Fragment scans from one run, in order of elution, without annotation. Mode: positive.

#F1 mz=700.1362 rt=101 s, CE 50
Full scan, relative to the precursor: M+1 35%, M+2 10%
n	peak_mz	INTENSITY %
1	74.7262	100
2	205.4005	98
3	79.3380	95
4	77.8322	95

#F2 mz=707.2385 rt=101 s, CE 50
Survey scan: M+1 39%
n	peak_mz	INTENSITY %
1	498.1400	100
2	617.1780	100
3	334.3725	68
4	179.5814	64

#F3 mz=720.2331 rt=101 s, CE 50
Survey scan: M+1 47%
n	peak_mz	INTENSITY %
1	616.1758	100
2	557.1638	82
3	498.1486	55
4	497.1424	22
5	140.9940	18

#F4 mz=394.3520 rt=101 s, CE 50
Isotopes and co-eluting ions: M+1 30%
n	peak_mz	INTENSITY %
1	394.3466	100
2	89.0596	85
3	270.0373	77
4	272.2180	64
5	98.9535	63
6	344.1589	63

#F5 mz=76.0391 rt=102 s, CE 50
n	peak_mz	INTENSITY %
1	76.0392	100

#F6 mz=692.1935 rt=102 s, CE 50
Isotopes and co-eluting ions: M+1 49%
n	peak_mz	INTENSITY %
1	614.1815	100
2	555.1668	91
3	496.1546	59
4	495.1480	40
5	616.1792	26
6	557.1555	26
7	648.9559	22
8	342.8362	21

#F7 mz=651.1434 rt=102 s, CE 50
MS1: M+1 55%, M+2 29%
n	peak_mz	INTENSITY %
1	615.1653	100
2	497.1449	61
3	557.1611	57
4	498.1512	49
5	483.1281	37
6	482.1180	34
7	542.1420	31
8	651.1520	30
9	541.1334	25
10	600.1512	13
11	592.1360	12
12	195.0611	12

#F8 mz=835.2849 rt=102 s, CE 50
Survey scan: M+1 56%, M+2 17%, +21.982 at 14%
n	peak_mz	INTENSITY %
1	616.1760	100
2	557.1631	72
3	498.1496	64
4	497.1425	36
5	483.1256	9
6	468.1053	4
7	614.0369	3
8	190.9281	3
9	122.8380	3
10	120.9212	3

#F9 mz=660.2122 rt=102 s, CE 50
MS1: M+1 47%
n	peak_mz	INTENSITY %
1	557.1639	100
2	616.1797	96
3	498.1525	69
4	497.1435	47
5	632.1701	23
6	92.0891	17
7	72.0018	16
8	610.1446	16
9	570.1634	16
10	343.3327	15

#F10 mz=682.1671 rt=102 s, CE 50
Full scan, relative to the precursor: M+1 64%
n	peak_mz	INTENSITY %
1	519.1425	100
2	668.1273	60
3	175.9800	58
4	81.9676	52

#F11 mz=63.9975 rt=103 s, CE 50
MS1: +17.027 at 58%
n	peak_mz	INTENSITY %
1	45.1157	100
2	44.8924	99
3	45.0370	92
4	44.7740	81

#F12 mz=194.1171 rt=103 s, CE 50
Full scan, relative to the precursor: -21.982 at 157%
n	peak_mz	INTENSITY %
1	135.0442	100
2	194.1175	75
3	58.0651	54
4	60.8278	25
5	59.4714	20

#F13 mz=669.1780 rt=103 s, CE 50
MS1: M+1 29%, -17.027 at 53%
n	peak_mz	INTENSITY %
1	616.1791	100
2	557.1641	84
3	251.1022	34
4	245.7438	28
5	454.8999	27
6	468.1073	26

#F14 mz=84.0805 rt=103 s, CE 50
n	peak_mz	INTENSITY %
1	42.0338	100

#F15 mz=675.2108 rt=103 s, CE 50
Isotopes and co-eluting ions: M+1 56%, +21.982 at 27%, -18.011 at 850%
n	peak_mz	INTENSITY %
1	617.1789	100
2	558.1654	90
3	498.1493	42

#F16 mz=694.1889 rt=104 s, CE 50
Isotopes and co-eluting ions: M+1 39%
n	peak_mz	INTENSITY %
1	616.1757	100
2	557.1624	63
3	498.1496	49
4	497.1420	36
5	483.1263	10
6	482.1178	5
7	468.1020	3
8	498.0561	3
9	657.2040	2
10	471.1278	2
11	470.1185	2
12	469.1149	2
13	557.0485	2
14	87.0143	1

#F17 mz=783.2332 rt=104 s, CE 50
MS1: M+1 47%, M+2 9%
n	peak_mz	INTENSITY %
1	616.1754	100
2	557.1626	74
3	498.1495	52
4	497.1421	33
5	483.1249	14
6	482.1176	4
7	468.1059	4
8	498.0562	2
9	557.2739	2
10	481.1143	2
11	484.1325	2
12	657.1964	2
13	450.0453	2
14	537.0201	1

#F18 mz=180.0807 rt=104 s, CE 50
n	peak_mz	INTENSITY %
1	87.0264	100
2	73.0778	73
3	180.0829	61
4	61.0016	55
5	55.0542	45
6	91.0546	30
7	81.9908	25

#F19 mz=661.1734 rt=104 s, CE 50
n	peak_mz	INTENSITY %
1	498.1543	100
2	557.1627	85
3	497.1430	71
4	485.1432	66
5	617.1769	54
6	544.1572	49
7	616.1803	47
8	484.1290	44
9	483.1276	42
10	543.1486	36
11	558.1671	33
12	469.1098	31
13	395.8664	24
14	489.3777	22

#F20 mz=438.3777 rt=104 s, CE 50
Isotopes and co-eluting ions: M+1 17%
n	peak_mz	INTENSITY %
1	89.0596	100
2	430.9698	69
3	309.1408	65
4	88.0018	61

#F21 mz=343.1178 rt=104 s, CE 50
n	peak_mz	INTENSITY %
1	195.4331	100
2	106.3637	99
3	242.5872	98
4	108.5616	90
5	135.6051	84

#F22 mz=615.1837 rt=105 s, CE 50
n	peak_mz	INTENSITY %
1	615.1828	100
2	497.1553	75
3	556.1705	67
4	496.1501	49
5	498.1486	25
6	557.1632	20
7	482.1312	13
8	481.1288	11
9	495.1405	7
10	467.1073	6
11	483.1311	5
12	555.1626	5
13	480.1207	4
14	466.1033	3

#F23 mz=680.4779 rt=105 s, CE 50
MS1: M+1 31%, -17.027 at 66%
n	peak_mz	INTENSITY %
1	99.2773	100
2	90.9979	94
3	159.1632	91
4	137.9427	88

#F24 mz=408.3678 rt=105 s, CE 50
n	peak_mz	INTENSITY %
1	337.8393	100
2	168.5057	85
3	118.7638	83
4	57.2831	80
5	57.8414	78
6	56.0085	77
7	330.8464	77

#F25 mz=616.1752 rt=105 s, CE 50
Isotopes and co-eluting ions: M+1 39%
n	peak_mz	INTENSITY %
1	616.1757	100
2	557.1626	74
3	498.1497	61
4	497.1417	40
5	483.1262	12
6	482.1189	6
7	468.1027	4
8	496.1331	3
9	467.0967	2
10	484.1331	2
11	481.1093	2
12	470.1182	1
13	469.1121	1
14	543.1465	1

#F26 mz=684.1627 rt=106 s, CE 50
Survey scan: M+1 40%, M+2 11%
n	peak_mz	INTENSITY %
1	521.1406	100
2	594.1693	55
3	656.1699	21
4	498.1521	20
5	612.1788	17
6	638.1542	15
7	579.1462	13
8	497.1418	9
9	535.1579	7
10	562.1683	7
11	73.0467	7
12	521.2401	6
13	631.8760	6
14	230.8087	5

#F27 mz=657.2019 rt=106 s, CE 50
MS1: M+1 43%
n	peak_mz	INTENSITY %
1	616.1727	100
2	77.6822	82
3	250.7256	80
4	110.3634	78
5	557.1596	77
6	152.5755	70
7	86.8084	66
8	247.3236	60

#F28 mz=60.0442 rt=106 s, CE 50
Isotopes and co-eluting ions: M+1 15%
n	peak_mz	INTENSITY %
1	60.0443	100
2	43.0178	37
3	42.0338	1

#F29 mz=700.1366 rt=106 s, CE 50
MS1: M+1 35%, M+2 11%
n	peak_mz	INTENSITY %
1	610.1466	100
2	360.8216	74
3	557.1606	64
4	145.8909	61

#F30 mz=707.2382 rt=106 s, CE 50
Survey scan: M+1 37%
n	peak_mz	INTENSITY %
1	617.1707	100
2	558.1682	55
3	469.6788	54
4	358.6605	53
5	201.8429	50
6	498.1455	50
7	210.1405	38

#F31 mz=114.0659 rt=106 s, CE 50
n	peak_mz	INTENSITY %
1	114.0660	100
2	44.0494	100

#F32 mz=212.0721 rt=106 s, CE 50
n	peak_mz	INTENSITY %
1	150.0546	100
2	58.0652	42
3	122.0605	14

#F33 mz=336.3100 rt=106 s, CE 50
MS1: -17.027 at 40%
n	peak_mz	INTENSITY %
1	57.0962	100
2	113.2121	78
3	119.6399	66

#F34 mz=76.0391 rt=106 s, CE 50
n	peak_mz	INTENSITY %
1	76.0395	100
2	44.1727	22
3	41.0216	22

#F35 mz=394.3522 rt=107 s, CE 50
n	peak_mz	INTENSITY %
1	50.8719	100
2	71.8021	97
3	204.4445	89
4	133.9990	87
5	236.7240	87

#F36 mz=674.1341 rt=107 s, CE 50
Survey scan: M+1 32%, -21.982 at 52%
n	peak_mz	INTENSITY %
1	616.1656	100
2	557.1655	88
3	498.1470	59
4	497.1443	54
5	521.1390	36
6	483.1261	28
7	218.0507	20

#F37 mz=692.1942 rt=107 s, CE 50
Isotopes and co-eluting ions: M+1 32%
n	peak_mz	INTENSITY %
1	614.1869	100
2	496.1564	68
3	555.1727	64
4	557.1635	64
5	281.9817	48
6	354.1903	45
7	463.8454	39
8	313.0490	37

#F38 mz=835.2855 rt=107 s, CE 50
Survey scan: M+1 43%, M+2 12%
n	peak_mz	INTENSITY %
1	616.1738	100
2	557.1628	78
3	498.1488	59
4	497.1402	34
5	483.1261	13
6	470.1243	8
7	304.9216	7

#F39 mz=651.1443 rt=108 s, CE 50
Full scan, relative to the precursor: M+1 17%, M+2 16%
n	peak_mz	INTENSITY %
1	615.1661	100
2	557.1646	68
3	497.1423	65
4	483.1289	60
5	498.1502	53
6	482.1174	26
7	592.1315	26
8	542.1421	24
9	541.1288	24
10	651.1368	21
11	254.2571	21
12	394.4636	20
13	200.1311	19
14	142.8507	16

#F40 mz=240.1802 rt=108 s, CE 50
n	peak_mz	INTENSITY %
1	202.9790	100
2	58.8318	98
3	138.1636	94
4	94.0874	92

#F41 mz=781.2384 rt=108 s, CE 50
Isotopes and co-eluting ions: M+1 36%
n	peak_mz	INTENSITY %
1	614.1797	100
2	496.1541	78
3	555.1675	68
4	495.1487	36
5	481.1315	15
6	282.1889	12

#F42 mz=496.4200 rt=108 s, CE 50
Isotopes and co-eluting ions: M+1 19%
n	peak_mz	INTENSITY %
1	415.9608	100
2	142.4564	99
3	54.0526	92
4	58.1092	91
5	120.3514	87
6	54.9254	87
7	58.4021	81
8	77.3075	78

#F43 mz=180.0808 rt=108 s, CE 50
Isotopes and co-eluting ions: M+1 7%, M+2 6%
n	peak_mz	INTENSITY %
1	87.0263	100
2	73.0781	89
3	61.0017	68
4	55.0543	44
5	162.0575	44
6	180.0809	32
7	126.1302	23
8	66.9610	23
9	90.0002	23
10	77.0097	21
11	108.0111	19

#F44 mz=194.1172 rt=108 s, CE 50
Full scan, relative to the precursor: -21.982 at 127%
n	peak_mz	INTENSITY %
1	135.0444	100
2	194.1180	64
3	58.0651	52
4	107.0491	24
5	80.9827	21

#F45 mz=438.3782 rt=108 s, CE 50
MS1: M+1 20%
n	peak_mz	INTENSITY %
1	89.0597	100
2	52.6889	46
3	61.7352	46
4	55.6267	44
5	99.3184	38

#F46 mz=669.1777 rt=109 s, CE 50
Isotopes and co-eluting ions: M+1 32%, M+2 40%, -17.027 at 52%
n	peak_mz	INTENSITY %
1	616.1757	100
2	498.1512	80
3	557.1614	54
4	124.3349	41
5	76.5278	37

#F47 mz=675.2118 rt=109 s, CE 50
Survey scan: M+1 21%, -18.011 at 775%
n	peak_mz	INTENSITY %
1	617.1864	100
2	94.6606	69
3	498.1489	66
4	652.7826	66
5	120.3958	63
6	253.5400	59

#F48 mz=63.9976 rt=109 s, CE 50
n	peak_mz	INTENSITY %
1	62.9400	100

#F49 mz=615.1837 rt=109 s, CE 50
n	peak_mz	INTENSITY %
1	615.1833	100
2	497.1558	70
3	556.1701	67
4	496.1500	45
5	498.1500	20
6	557.1612	19
7	482.1315	14
8	495.1440	9
9	481.1291	8
10	555.1657	4
11	467.1103	4
12	483.1336	4
13	468.1121	3
14	480.1201	3

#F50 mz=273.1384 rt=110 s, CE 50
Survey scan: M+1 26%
n	peak_mz	INTENSITY %
1	180.0805	100
2	273.1363	99
3	55.9197	72
4	167.0732	63
5	256.7815	62
6	86.0024	61
7	184.0858	61
8	237.2966	57
9	259.8598	56

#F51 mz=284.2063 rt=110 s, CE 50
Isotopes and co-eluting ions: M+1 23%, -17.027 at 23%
n	peak_mz	INTENSITY %
1	50.9779	100
2	53.5351	99
3	64.4263	99
4	147.1915	96
5	76.4956	92
6	70.9947	89

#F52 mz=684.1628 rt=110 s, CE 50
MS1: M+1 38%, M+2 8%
n	peak_mz	INTENSITY %
1	521.1398	100
2	594.1686	57
3	656.1703	18
4	638.1572	17
5	612.1780	15
6	579.1433	15
7	498.1517	13
8	73.0468	8
9	535.1555	8
10	550.1689	7
11	149.8797	7
12	216.1196	6
13	101.9845	5

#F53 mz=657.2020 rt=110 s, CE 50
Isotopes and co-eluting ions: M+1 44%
n	peak_mz	INTENSITY %
1	616.1719	100
2	293.9203	84
3	195.0512	80
4	353.3519	69

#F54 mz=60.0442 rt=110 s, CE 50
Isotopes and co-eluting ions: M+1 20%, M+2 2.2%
n	peak_mz	INTENSITY %
1	60.0443	100
2	43.0178	37
3	42.0337	1

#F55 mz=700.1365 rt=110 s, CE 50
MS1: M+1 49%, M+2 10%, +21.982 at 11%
n	peak_mz	INTENSITY %
1	539.6978	100
2	204.9842	91
3	312.3583	88
4	76.6607	87
5	248.4481	83

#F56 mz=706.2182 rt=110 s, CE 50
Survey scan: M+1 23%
n	peak_mz	INTENSITY %
1	617.1788	100
2	498.1515	90
3	116.8440	77
4	378.3901	72
5	389.1057	71
6	292.3255	63

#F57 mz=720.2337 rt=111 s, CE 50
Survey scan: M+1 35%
n	peak_mz	INTENSITY %
1	557.1606	100
2	616.1766	82
3	498.1494	70
4	497.1433	61
5	274.3085	31

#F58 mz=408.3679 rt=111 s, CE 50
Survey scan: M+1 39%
n	peak_mz	INTENSITY %
1	330.4124	100
2	177.6817	97
3	84.9031	96
4	171.7098	79
5	275.5812	77

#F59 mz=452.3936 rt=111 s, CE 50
n	peak_mz	INTENSITY %
1	89.0599	100
2	95.0196	100
3	386.6810	90
4	326.4045	76
5	73.9091	74

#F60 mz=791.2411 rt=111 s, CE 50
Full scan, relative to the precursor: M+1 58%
n	peak_mz	INTENSITY %
1	616.1771	100
2	557.1672	68
3	498.1495	54
4	497.1455	32
5	120.9797	21
6	306.9263	19
7	784.3256	19
8	247.1832	16

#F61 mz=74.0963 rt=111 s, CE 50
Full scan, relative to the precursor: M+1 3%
n	peak_mz	INTENSITY %
1	74.0963	100
2	46.0650	10

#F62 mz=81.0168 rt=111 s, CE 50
n	peak_mz	INTENSITY %
1	81.0169	100
2	65.9934	24
3	63.0064	12
4	42.0338	4
5	64.0142	3

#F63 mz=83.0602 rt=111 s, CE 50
n	peak_mz	INTENSITY %
1	42.0338	100
2	83.0603	26

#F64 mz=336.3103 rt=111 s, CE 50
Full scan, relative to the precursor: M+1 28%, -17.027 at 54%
n	peak_mz	INTENSITY %
1	238.7672	100
2	81.0824	97
3	307.8490	92
4	195.9088	91
5	205.9093	88

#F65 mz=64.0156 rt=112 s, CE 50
n	peak_mz	INTENSITY %
1	41.5635	100
2	49.6611	87
3	48.1711	83
4	54.5234	78

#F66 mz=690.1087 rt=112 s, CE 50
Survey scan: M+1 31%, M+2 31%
n	peak_mz	INTENSITY %
1	616.1723	100
2	498.1510	83
3	557.1621	71
4	231.1097	37
5	299.9882	35
6	625.1089	34

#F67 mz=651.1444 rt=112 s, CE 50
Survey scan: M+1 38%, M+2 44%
n	peak_mz	INTENSITY %
1	615.1636	100
2	497.1431	45
3	498.1522	45
4	483.1262	36
5	557.1611	29
6	651.1440	28
7	482.1159	27
8	542.1450	22
9	234.2366	13
10	135.1814	12
11	553.5416	12
12	155.8322	12
13	68.8847	11

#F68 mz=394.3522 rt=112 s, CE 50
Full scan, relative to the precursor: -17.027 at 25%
n	peak_mz	INTENSITY %
1	394.3510	100
2	245.7951	59
3	89.0594	54
4	74.0470	53

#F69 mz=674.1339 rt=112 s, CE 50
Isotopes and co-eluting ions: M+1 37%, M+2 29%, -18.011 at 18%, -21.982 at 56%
n	peak_mz	INTENSITY %
1	557.1619	100
2	498.1513	92
3	616.1763	90
4	497.1374	43
5	521.1402	35
6	331.2672	25
7	100.0936	21

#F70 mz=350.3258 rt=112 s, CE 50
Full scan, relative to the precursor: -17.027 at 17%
n	peak_mz	INTENSITY %
1	326.9759	100
2	195.2271	99
3	169.8625	90
4	316.2243	83
5	102.1271	82

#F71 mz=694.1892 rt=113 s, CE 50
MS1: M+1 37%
n	peak_mz	INTENSITY %
1	616.1759	100
2	498.1499	69
3	557.1633	67
4	497.1413	48
5	483.1257	13
6	497.2273	5
7	482.1139	5
8	322.2915	3
9	103.0009	3
10	135.9825	3
11	259.2069	3

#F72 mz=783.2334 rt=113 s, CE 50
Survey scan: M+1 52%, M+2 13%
n	peak_mz	INTENSITY %
1	616.1755	100
2	557.1625	79
3	498.1497	58
4	497.1419	39
5	483.1250	11
6	482.1153	4
7	468.1043	3
8	657.2000	2
9	496.1357	2
10	469.1086	2
11	557.0808	2
12	497.2348	1
13	616.0739	1
14	484.1385	1

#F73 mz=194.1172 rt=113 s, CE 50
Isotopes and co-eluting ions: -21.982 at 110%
n	peak_mz	INTENSITY %
1	135.0441	100
2	194.1188	63
3	107.0498	25
4	71.9177	18
5	78.9654	16

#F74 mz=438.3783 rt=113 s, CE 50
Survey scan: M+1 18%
n	peak_mz	INTENSITY %
1	89.0599	100
2	58.3769	76
3	301.8129	74
4	104.6926	72
5	307.9154	72
6	130.6912	67
7	55.7858	65

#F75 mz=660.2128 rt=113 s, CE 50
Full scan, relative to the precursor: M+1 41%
n	peak_mz	INTENSITY %
1	616.1769	100
2	557.1637	77
3	498.1500	46
4	497.1410	28
5	442.4836	22
6	193.9906	17

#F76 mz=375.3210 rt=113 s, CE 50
n	peak_mz	INTENSITY %
1	313.2032	100
2	292.1643	99
3	197.0850	92
4	122.8804	91

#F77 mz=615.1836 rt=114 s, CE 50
n	peak_mz	INTENSITY %
1	615.1834	100
2	497.1551	82
3	556.1706	71
4	496.1500	53
5	557.1643	22
6	498.1491	22
7	482.1310	15
8	481.1311	10
9	495.1463	9
10	467.1098	6
11	555.1672	5
12	483.1309	5
13	480.1192	4
14	497.2501	4

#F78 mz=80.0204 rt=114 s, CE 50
n	peak_mz	INTENSITY %
1	80.0205	100
2	65.0012	94
3	63.9978	85
4	62.0140	83
5	64.9971	80
6	42.0339	47
7	62.0104	31

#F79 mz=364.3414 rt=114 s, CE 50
n	peak_mz	INTENSITY %
1	94.2010	100
2	120.6295	97
3	88.6976	88

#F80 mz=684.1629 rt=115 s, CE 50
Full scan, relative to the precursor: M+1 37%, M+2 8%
n	peak_mz	INTENSITY %
1	521.1395	100
2	594.1688	64
3	498.1503	27
4	656.1704	23
5	638.1592	19
6	612.1808	16
7	579.1435	13
8	562.1638	11
9	73.0468	9
10	225.0435	8
11	396.1208	8
12	517.0979	7

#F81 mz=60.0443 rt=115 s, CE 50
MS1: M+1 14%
n	peak_mz	INTENSITY %
1	60.0443	100
2	43.0178	36
3	42.0338	1

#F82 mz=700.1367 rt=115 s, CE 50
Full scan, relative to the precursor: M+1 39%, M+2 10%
n	peak_mz	INTENSITY %
1	610.1438	100
2	504.0576	83
3	302.9734	62
4	414.2462	61

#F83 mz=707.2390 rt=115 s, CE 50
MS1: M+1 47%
n	peak_mz	INTENSITY %
1	617.1818	100
2	350.2661	63
3	94.6910	62
4	94.5677	55
5	361.1648	54

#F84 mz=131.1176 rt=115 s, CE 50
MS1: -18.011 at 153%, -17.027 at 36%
n	peak_mz	INTENSITY %
1	131.1179	100
2	131.1631	22

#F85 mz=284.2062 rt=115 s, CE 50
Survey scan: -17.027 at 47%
n	peak_mz	INTENSITY %
1	89.0599	100
2	110.1484	78
3	109.1377	77
4	241.0767	77

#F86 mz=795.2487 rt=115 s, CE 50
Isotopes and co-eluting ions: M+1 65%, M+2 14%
n	peak_mz	INTENSITY %
1	616.1779	100
2	557.1616	92
3	498.1491	51
4	497.1451	26
5	636.2075	17
6	290.8868	15
7	383.4397	15
8	352.8251	14

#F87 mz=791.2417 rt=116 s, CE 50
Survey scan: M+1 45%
n	peak_mz	INTENSITY %
1	616.1766	100
2	557.1616	60
3	498.1482	44
4	497.1425	29
5	483.1275	13
6	264.0527	7
7	180.1897	6
8	723.4858	6
9	691.0129	6
10	691.1647	6

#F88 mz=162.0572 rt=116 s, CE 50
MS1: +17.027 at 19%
n	peak_mz	INTENSITY %
1	87.0263	100
2	103.9294	33
3	69.9761	31
4	47.5628	30

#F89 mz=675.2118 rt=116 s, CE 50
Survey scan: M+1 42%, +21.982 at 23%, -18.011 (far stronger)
n	peak_mz	INTENSITY %
1	617.1770	100
2	558.1635	79
3	499.1512	75
4	94.8813	54

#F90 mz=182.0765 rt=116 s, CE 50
n	peak_mz	INTENSITY %
1	89.0223	100
2	140.6456	98
3	120.4090	85
4	58.8345	81

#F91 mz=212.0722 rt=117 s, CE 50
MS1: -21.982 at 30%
n	peak_mz	INTENSITY %
1	150.0546	100
2	58.0651	65
3	212.0732	20
4	53.9405	19
5	91.9180	18

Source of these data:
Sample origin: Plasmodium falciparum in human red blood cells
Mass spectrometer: Thermo Orbitrap Exploris 240
Sample: dose: 41 µM; strain: PfD7-GFP; health: infected; time: 12 h; material: red blood cells; chromatography: HILIC; Atlantis Premier BEH Z-HILIC (100 x 2.1mm, 1.7um)
Project: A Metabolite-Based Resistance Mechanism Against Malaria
